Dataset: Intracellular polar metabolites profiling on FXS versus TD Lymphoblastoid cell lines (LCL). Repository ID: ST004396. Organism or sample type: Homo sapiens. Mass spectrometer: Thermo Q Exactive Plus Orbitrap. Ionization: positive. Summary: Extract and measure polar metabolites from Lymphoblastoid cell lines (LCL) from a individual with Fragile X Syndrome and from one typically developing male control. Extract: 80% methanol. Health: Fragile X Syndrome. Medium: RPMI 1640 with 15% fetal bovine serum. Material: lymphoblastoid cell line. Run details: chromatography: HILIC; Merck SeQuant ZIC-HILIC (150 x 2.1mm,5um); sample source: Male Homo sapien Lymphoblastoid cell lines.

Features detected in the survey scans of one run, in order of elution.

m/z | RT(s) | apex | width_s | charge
227.127 | 129 | 1.2e5 | 22 | -
225.196 | 130 | 3.3e5 | 12 | -
273.169 | 130 | 3.3e5 | 9 | -
192.102 | 130 | 2.4e5 | 9 | -
200.164 | 130 | 1.8e5 | 13 | -
336.238 | 130 | 1.3e5 | 9 | -
115.076 | 130 | 1.3e5 | 19 | -
522.355 | 130 | 1.3e5 | 9 | -
313.164 | 130 | 1.2e5 | 7 | -
348.201 | 130 | 9.2e4 | 13 | -
317.189 | 132 | 3.1e5 | 7 | -
161.096 | 132 | 2.6e5 | 10 | -
259.201 | 132 | 1.9e5 | 6 | -
296.243 | 132 | 1.7e5 | 13 | -
336.201 | 132 | 1.3e5 | 16 | -
258.206 | 132 | 1.2e5 | 16 | -
274.201 | 132 | 1.1e5 | 13 | -
256.190 | 132 | 1.1e5 | 12 | -
482.360 | 133 | 2.4e5 | 12 | -
564.359 | 133 | 1.7e5 | 7 | -
510.392 | 133 | 1.4e5 | 13 | -
155.107 | 133 | 1.4e5 | 20 | -
253.143 | 133 | 8.8e4 | 19 | -
164.107 | 133 | 7.7e4 | 13 | -
520.333 | 135 | 2.6e5 | 9 | -
289.212 | 135 | 2.6e5 | 9 | -
815.634 | 135 | 2.4e5 | 29 | -
237.169 | 135 | 2.0e5 | 7 | -
229.143 | 135 | 1.3e5 | 13 | -
560.327 | 135 | 1.3e5 | 6 | -
213.112 | 135 | 1.2e5 | 14 | -
165.091 | 135 | 1.1e5 | 26 | -
802.630 | 135 | 8.9e4 | 19 | -
279.093 | 135 | 7.9e4 | 9 | -
813.683 | 136 | 2.7e5 | 32 | -
225.112 | 136 | 2.6e5 | 6 | -
179.107 | 136 | 2.0e5 | 17 | -
260.185 | 136 | 1.8e5 | 16 | -
169.122 | 136 | 1.5e5 | 16 | -
303.173 | 136 | 1.2e5 | 6 | -
183.102 | 136 | 1.2e5 | 27 | -
180.175 | 136 | 1.1e5 | 7 | -
516.301 | 136 | 1.1e5 | 10 | -
275.146 | 136 | 9.4e4 | 7 | -
232.154 | 136 | 5.9e4 | 9 | -
163.112 | 138 | 2.9e5 | 13 | -
198.185 | 138 | 2.1e5 | 7 | -
254.196 | 138 | 1.8e5 | 6 | -
472.275 | 138 | 1.8e5 | 9 | -
774.635 | 138 | 1.5e5 | 29 | -
177.112 | 138 | 1.2e5 | 6 | -
333.263 | 138 | 1.2e5 | 9 | -
193.143 | 139 | 2.1e5 | 9 | -
434.180 | 139 | 2.0e5 | 6 | -
174.112 | 139 | 1.5e5 | 13 | -
307.111 | 139 | 1.5e5 | 6 | -
89.060 | 139 | 1.4e5 | 13 | -
462.212 | 139 | 1.1e5 | 6 | -
265.128 | 139 | 1.1e5 | 6 | -
409.183 | 139 | 8.6e4 | 10 | -
133.086 | 140 | 2.8e5 | 17 | -
417.154 | 140 | 2.0e5 | 6 | -
428.248 | 140 | 1.9e5 | 9 | -
210.170 | 140 | 6.5e4 | 6 | -
219.113 | 142 | 2.8e5 | 9 | -
327.201 | 142 | 2.4e5 | 7 | -
327.143 | 142 | 2.0e5 | 6 | -
815.697 | 142 | 1.5e5 | 35 | 1
160.043 | 142 | 1.4e5 | 7 | -
156.138 | 142 | 8.7e4 | 6 | -
384.222 | 143 | 2.3e5 | 7 | -
149.096 | 143 | 1.7e5 | 9 | -
202.086 | 143 | 1.4e5 | 7 | -
221.170 | 143 | 1.2e5 | 6 | -
245.186 | 143 | 5.9e4 | 7 | -
313.175 | 143 | 5.9e4 | 9 | -
132.081 | 145 | 3.3e5 | 7 | -
85.029 | 145 | 3.3e5 | 6 | -
180.102 | 145 | 3.0e5 | 7 | -
342.171 | 145 | 2.6e5 | 7 | -
305.157 | 145 | 2.6e5 | 7 | -
196.097 | 145 | 2.6e5 | 7 | -
650.334 | 145 | 2.3e5 | 7 | -
188.092 | 145 | 2.2e5 | 6 | -
420.148 | 145 | 1.9e5 | 6 | -
370.203 | 145 | 1.6e5 | 12 | -
99.044 | 145 | 1.4e5 | 12 | -
106.065 | 145 | 1.2e5 | 26 | -
398.253 | 145 | 1.1e5 | 9 | -
126.091 | 145 | 8.8e4 | 33 | -
156.102 | 145 | 8.1e4 | 35 | -
386.217 | 145 | 7.6e4 | 6 | -
276.180 | 145 | 6.9e4 | 10 | -
325.121 | 146 | 3.1e5 | 6 | -
402.212 | 146 | 3.0e5 | 9 | -
216.159 | 146 | 2.4e5 | 10 | -
140.107 | 146 | 1.4e5 | 16 | -
474.415 | 146 | 1.3e5 | 10 | -
340.196 | 146 | 1.3e5 | 7 | -
573.237 | 146 | 1.2e5 | 6 | -
279.143 | 146 | 1.1e5 | 14 | -
372.238 | 146 | 8.4e4 | 16 | -
418.388 | 148 | 2.6e5 | 12 | -
285.133 | 148 | 1.8e5 | 9 | -
122.097 | 148 | 9.3e4 | 43 | -
259.238 | 148 | 6.3e4 | 10 | -
330.191 | 149 | 2.9e5 | 17 | -
307.115 | 149 | 1.0e5 | 12 | -
301.128 | 149 | 7.3e4 | 14 | -
400.244 | 149 | 7.2e4 | 169 | -
212.149 | 151 | 1.4e5 | 16 | -
227.175 | 151 | 1.3e5 | 32 | -
232.227 | 151 | 9.4e4 | 14 | -
448.180 | 151 | 7.0e4 | 13 | -
358.207 | 151 | 6.4e4 | 9 | -
90.055 | 151 | 4.5e4 | 19 | -
306.139 | 151 | 4.4e4 | 26 | -
192.138 | 152 | 6.1e4 | 166 | -
178.086 | 152 | 3.6e4 | 22 | -
184.133 | 153 | 5.9e4 | 46 | -
323.110 | 153 | 5.9e4 | 16 | -
208.100 | 153 | 5.1e4 | 59 | -
267.145 | 155 | 6.5e4 | 16 | -
134.071 | 155 | 5.2e4 | 9 | -
160.076 | 155 | 4.8e4 | 9 | -
229.154 | 156 | 6.9e4 | 20 | -
754.534 | 156 | 4.1e4 | 12 | -
222.052 | 158 | 2.2e5 | 12 | -
226.084 | 158 | 1.0e5 | 12 | -
76.040 | 158 | 8.0e4 | 22 | -
80.050 | 158 | 4.9e4 | 19 | -
158.081 | 158 | 4.4e4 | 13 | -
149.060 | 158 | 3.8e4 | 9 | -
171.185 | 161 | 8.1e4 | 29 | -
120.064 | 161 | 6.2e4 | 87 | -
204.123 | 161 | 5.1e4 | 22 | -
505.411 | 161 | 4.7e4 | 22 | -
288.253 | 161 | 4.5e4 | 13 | -
212.085 | 161 | 4.2e4 | 12 | -
116.144 | 161 | 3.0e4 | 14 | -
418.352 | 162 | 1.9e5 | 28 | -
172.097 | 162 | 1.3e5 | 20 | -
454.292 | 162 | 5.0e4 | 19 | -
211.180 | 162 | 4.3e4 | 35 | -
138.066 | 162 | 3.7e4 | 25 | -
326.378 | 164 | 2.5e5 | 46 | 1
104.111 | 164 | 1.7e5 | 25 | -
138.091 | 164 | 1.3e5 | 20 | -
104.097 | 164 | 7.7e4 | 13 | -
190.159 | 164 | 6.1e4 | 84 | -
366.336 | 164 | 5.8e4 | 12 | -
188.164 | 164 | 4.6e4 | 45 | -
129.066 | 165 | 3.5e4 | 9 | -
143.081 | 166 | 6.2e4 | 74 | -
132.121 | 166 | 4.9e4 | 35 | -
650.644 | 166 | 4.8e4 | 25 | -
340.357 | 168 | 6.9e4 | 35 | -
193.143 | 168 | 5.4e4 | 28 | -
247.094 | 168 | 4.8e4 | 36 | -
104.115 | 168 | 4.4e4 | 14 | -
204.138 | 168 | 3.4e4 | 12 | -
168.123 | 169 | 2.7e5 | 19 | -
368.352 | 169 | 2.6e5 | 58 | -
370.367 | 169 | 2.1e5 | 28 | 1
418.316 | 169 | 6.9e4 | 17 | -
148.133 | 169 | 4.1e4 | 13 | -
111.044 | 169 | 4.1e4 | 6 | -
212.106 | 169 | 4.1e4 | 9 | -
178.035 | 169 | 3.7e4 | 30 | -
110.060 | 171 | 1.0e5 | 107 | -
86.100 | 171 | 9.1e4 | 10 | -
167.118 | 171 | 4.6e4 | 22 | -
277.105 | 171 | 4.2e4 | 14 | -
157.097 | 171 | 3.7e4 | 19 | -
231.206 | 172 | 2.8e5 | 29 | 1
787.668 | 172 | 4.6e4 | 13 | -
190.144 | 172 | 4.3e4 | 23 | -
147.055 | 172 | 3.9e4 | 20 | -
106.053 | 172 | 3.8e4 | 10 | -
141.091 | 172 | 3.1e4 | 13 | -
206.139 | 174 | 9.4e4 | 22 | -
154.123 | 174 | 5.3e4 | 91 | -
159.100 | 174 | 4.8e4 | 12 | -
195.138 | 174 | 3.9e4 | 22 | -
299.100 | 174 | 3.7e4 | 13 | -
226.122 | 174 | 3.7e4 | 22 | -
225.196 | 174 | 3.6e4 | 25 | -
364.332 | 175 | 8.0e4 | 19 | -
202.107 | 175 | 4.9e4 | 58 | -
242.175 | 175 | 3.7e4 | 14 | -
200.164 | 175 | 3.6e4 | 12 | -
164.082 | 177 | 6.2e4 | 30 | -
198.079 | 177 | 5.1e4 | 30 | -
235.913 | 177 | 4.6e4 | 22 | -
140.034 | 177 | 4.4e4 | 14 | -
137.107 | 177 | 4.4e4 | 35 | -
876.799 | 177 | 4.0e4 | 14 | -
101.060 | 177 | 3.6e4 | 39 | -
298.096 | 178 | 3.2e5 | 22 | -
188.093 | 178 | 7.8e4 | 20 | -
358.207 | 178 | 4.0e4 | 25 | -
116.053 | 178 | 3.5e4 | 13 | -
284.961 | 178 | 3.0e4 | 12 | -
235.169 | 179 | 4.0e4 | 90 | -
170.154 | 179 | 3.4e4 | 36 | -
628.499 | 179 | 2.8e4 | 9 | -
398.266 | 181 | 8.7e4 | 23 | -
212.032 | 181 | 5.6e4 | 46 | -
246.242 | 181 | 4.7e4 | 13 | -
237.185 | 181 | 4.6e4 | 71 | -
822.753 | 181 | 4.3e4 | 29 | -
206.147 | 181 | 4.3e4 | 22 | -
132.089 | 181 | 3.5e4 | 10 | -
169.072 | 181 | 3.1e4 | 12 | -
192.069 | 182 | 1.1e5 | 20 | -
254.160 | 182 | 4.1e4 | 26 | -
206.067 | 184 | 3.4e4 | 10 | -
356.315 | 187 | 1.1e5 | 9 | -
368.425 | 187 | 1.1e5 | 108 | -
142.123 | 187 | 1.0e5 | 83 | -
79.022 | 187 | 7.8e4 | 12 | -
366.336 | 187 | 5.8e4 | 17 | -
384.347 | 187 | 5.3e4 | 30 | -
284.331 | 187 | 5.2e4 | 101 | -
253.164 | 187 | 5.0e4 | 23 | -
314.305 | 187 | 4.7e4 | 29 | -
371.371 | 187 | 4.5e4 | 12 | -
90.055 | 187 | 4.4e4 | 39 | -
376.305 | 187 | 4.2e4 | 6 | -
103.087 | 187 | 3.7e4 | 13 | -
208.154 | 188 | 1.2e5 | 20 | -
89.071 | 188 | 7.2e4 | 78 | -
187.144 | 188 | 5.5e4 | 55 | -
145.979 | 188 | 5.1e4 | 35 | -
314.269 | 188 | 4.7e4 | 56 | -
217.064 | 188 | 4.6e4 | 25 | -
167.118 | 188 | 3.6e4 | 17 | -
132.066 | 188 | 3.6e4 | 42 | -
144.988 | 188 | 3.5e4 | 10 | -
175.097 | 188 | 3.2e4 | 17 | -
86.099 | 190 | 7.0e4 | 17 | -
275.146 | 190 | 6.8e4 | 85 | -
148.076 | 190 | 6.1e4 | 107 | -
172.169 | 190 | 4.5e4 | 107 | -
222.149 | 190 | 4.4e4 | 28 | -
212.105 | 190 | 3.5e4 | 16 | -
144.066 | 191 | 8.1e4 | 43 | -
124.052 | 191 | 7.8e4 | 16 | -
106.114 | 191 | 5.7e4 | 94 | -
170.096 | 191 | 5.3e4 | 87 | -
850.783 | 191 | 4.1e4 | 61 | -
186.149 | 191 | 4.1e4 | 56 | -
188.107 | 191 | 3.5e4 | 20 | -
352.305 | 191 | 2.9e4 | 17 | -
154.134 | 193 | 4.9e4 | 64 | -
96.081 | 193 | 4.7e4 | 64 | -
306.306 | 193 | 3.4e4 | 23 | -
196.133 | 193 | 3.3e4 | 20 | -
146.154 | 194 | 1.0e5 | 87 | -
141.139 | 194 | 8.8e4 | 95 | -
268.175 | 194 | 4.8e4 | 14 | -
224.149 | 194 | 4.7e4 | 45 | -
138.128 | 194 | 3.8e4 | 30 | -
161.111 | 194 | 3.4e4 | 20 | -
146.060 | 194 | 3.1e4 | 22 | -
97.040 | 195 | 7.9e4 | 16 | -
200.164 | 195 | 4.2e4 | 13 | -
184.169 | 195 | 3.3e4 | 17 | -
167.093 | 197 | 2.0e5 | 16 | -
210.196 | 197 | 1.8e5 | 77 | -
314.180 | 197 | 7.4e4 | 46 | -
166.086 | 197 | 6.5e4 | 84 | -
153.091 | 197 | 4.2e4 | 17 | -
369.428 | 197 | 4.0e4 | 16 | -
848.768 | 197 | 3.6e4 | 29 | -
209.153 | 197 | 3.4e4 | 29 | -
170.117 | 198 | 2.1e5 | 32 | -
176.164 | 198 | 5.7e4 | 13 | -
162.128 | 198 | 5.6e4 | 54 | -
124.112 | 198 | 5.3e4 | 67 | -
112.095 | 198 | 4.7e4 | 25 | -
105.074 | 198 | 4.6e4 | 33 | -
203.121 | 198 | 4.5e4 | 9 | -
140.034 | 198 | 3.9e4 | 16 | -
876.799 | 198 | 3.7e4 | 25 | -
188.005 | 198 | 3.5e4 | 10 | -
284.197 | 200 | 1.1e5 | 93 | -
224.164 | 200 | 3.7e4 | 25 | -
188.165 | 200 | 3.6e4 | 9 | -
125.096 | 200 | 3.5e4 | 16 | -
263.096 | 200 | 3.2e4 | 7 | -
170.092 | 201 | 1.9e5 | 13 | -
125.071 | 201 | 1.1e5 | 257 | -
112.076 | 201 | 7.7e4 | 253 | -
204.138 | 201 | 5.1e4 | 69 | -
138.066 | 201 | 4.3e4 | 52 | -
114.055 | 201 | 3.5e4 | 9 | -
188.128 | 203 | 1.2e5 | 35 | -
253.128 | 203 | 9.3e4 | 29 | -
126.066 | 203 | 5.1e4 | 75 | -
139.112 | 203 | 3.9e4 | 43 | -
152.082 | 203 | 3.1e4 | 13 | -
148.043 | 204 | 3.0e5 | 17 | -
222.112 | 204 | 6.0e4 | 36 | -
250.093 | 204 | 5.1e4 | 10 | -
147.055 | 204 | 4.9e4 | 81 | -
167.082 | 204 | 4.7e4 | 9 | -
217.159 | 204 | 3.4e4 | 9 | -
428.275 | 206 | 8.6e4 | 94 | -
151.071 | 206 | 7.0e4 | 13 | -
195.138 | 206 | 4.1e4 | 17 | -
206.067 | 206 | 3.9e4 | 17 | -
246.170 | 207 | 1.6e5 | 26 | -
313.175 | 207 | 5.8e4 | 124 | -
166.064 | 207 | 4.4e4 | 17 | -
242.175 | 207 | 3.7e4 | 20 | -
125.038 | 207 | 3.5e4 | 20 | -
126.103 | 207 | 2.9e4 | 19 | -
270.154 | 208 | 1.1e5 | 26 | -
416.373 | 208 | 5.5e4 | 91 | -
149.071 | 208 | 5.3e4 | 46 | -
233.186 | 208 | 4.1e4 | 23 | -
213.094 | 208 | 3.8e4 | 25 | -
185.128 | 210 | 6.5e4 | 90 | -
284.295 | 210 | 6.2e4 | 46 | -
159.157 | 210 | 4.6e4 | 46 | -
154.086 | 210 | 4.4e4 | 14 | -
153.102 | 210 | 4.3e4 | 17 | -
408.368 | 210 | 3.6e4 | 10 | -
296.243 | 210 | 3.4e4 | 13 | -
212.164 | 210 | 3.3e4 | 23 | -
87.103 | 210 | 3.2e4 | 41 | -
135.117 | 210 | 3.0e4 | 10 | -
132.121 | 211 | 4.7e4 | 59 | -
213.123 | 211 | 4.3e4 | 48 | -
658.509 | 211 | 4.2e4 | 32 | -
193.108 | 211 | 4.1e4 | 12 | -
297.242 | 211 | 3.8e4 | 33 | -
160.043 | 211 | 2.9e4 | 10 | -
114.128 | 213 | 1.2e5 | 113 | -
190.122 | 213 | 4.5e4 | 19 | -
378.321 | 213 | 3.8e4 | 22 | -
134.096 | 214 | 8.7e4 | 45 | -
149.060 | 214 | 5.5e4 | 88 | -
151.123 | 214 | 5.3e4 | 14 | -
188.092 | 214 | 4.9e4 | 22 | -
158.173 | 214 | 4.9e4 | 32 | -
229.170 | 214 | 4.6e4 | 46 | -
141.051 | 214 | 4.3e4 | 19 | -
198.128 | 214 | 3.4e4 | 25 | -
119.086 | 216 | 9.2e4 | 14 | -
206.067 | 216 | 4.1e4 | 29 | -
146.165 | 216 | 3.8e4 | 42 | -
106.086 | 217 | 2.1e5 | 22 | -
104.096 | 217 | 8.9e4 | 43 | -
204.051 | 217 | 6.8e4 | 48 | -
204.123 | 217 | 4.9e4 | 42 | -
162.091 | 217 | 4.8e4 | 41 | -
214.253 | 217 | 4.6e4 | 26 | -
161.107 | 217 | 4.3e4 | 22 | -
242.284 | 217 | 3.8e4 | 14 | -
130.155 | 217 | 3.5e4 | 9 | -
121.040 | 219 | 2.4e5 | 17 | -
290.074 | 219 | 7.8e4 | 62 | -
230.175 | 219 | 4.7e4 | 41 | -
445.163 | 219 | 4.2e4 | 46 | -
244.190 | 219 | 4.2e4 | 28 | -
168.102 | 219 | 4.1e4 | 19 | -
214.180 | 219 | 3.6e4 | 17 | -
139.050 | 220 | 2.9e5 | 19 | -
100.051 | 220 | 4.1e4 | 9 | -
164.070 | 220 | 3.7e4 | 12 | -
125.082 | 220 | 3.6e4 | 20 | -
87.056 | 220 | 3.4e4 | 19 | -
173.078 | 221 | 6.3e4 | 42 | -
134.060 | 221 | 6.2e4 | 20 | -
101.116 | 221 | 5.7e4 | 111 | -
105.104 | 223 | 1.4e5 | 49 | -
182.085 | 223 | 1.4e5 | 6 | -
194.154 | 223 | 5.0e4 | 52 | -
147.092 | 223 | 4.9e4 | 13 | -
206.147 | 223 | 4.4e4 | 23 | -
184.133 | 223 | 3.3e4 | 14 | -
250.051 | 224 | 3.3e5 | 65 | -
194.085 | 224 | 2.8e5 | 59 | -
99.092 | 224 | 2.1e5 | 56 | -
144.927 | 224 | 1.4e5 | 67 | -
113.071 | 224 | 1.3e5 | 53 | -
106.111 | 224 | 9.1e4 | 56 | -
277.199 | 224 | 9.1e4 | 117 | -
273.167 | 224 | 8.2e4 | 41 | -
200.237 | 224 | 8.0e4 | 58 | -
138.055 | 224 | 7.7e4 | 55 | -
184.073 | 224 | 7.5e4 | 17 | -
198.079 | 224 | 6.3e4 | 17 | -
185.111 | 224 | 6.1e4 | 71 | -
150.091 | 224 | 5.8e4 | 78 | -
129.066 | 224 | 5.0e4 | 61 | -
105.045 | 224 | 4.6e4 | 68 | -
203.121 | 224 | 4.0e4 | 12 | -
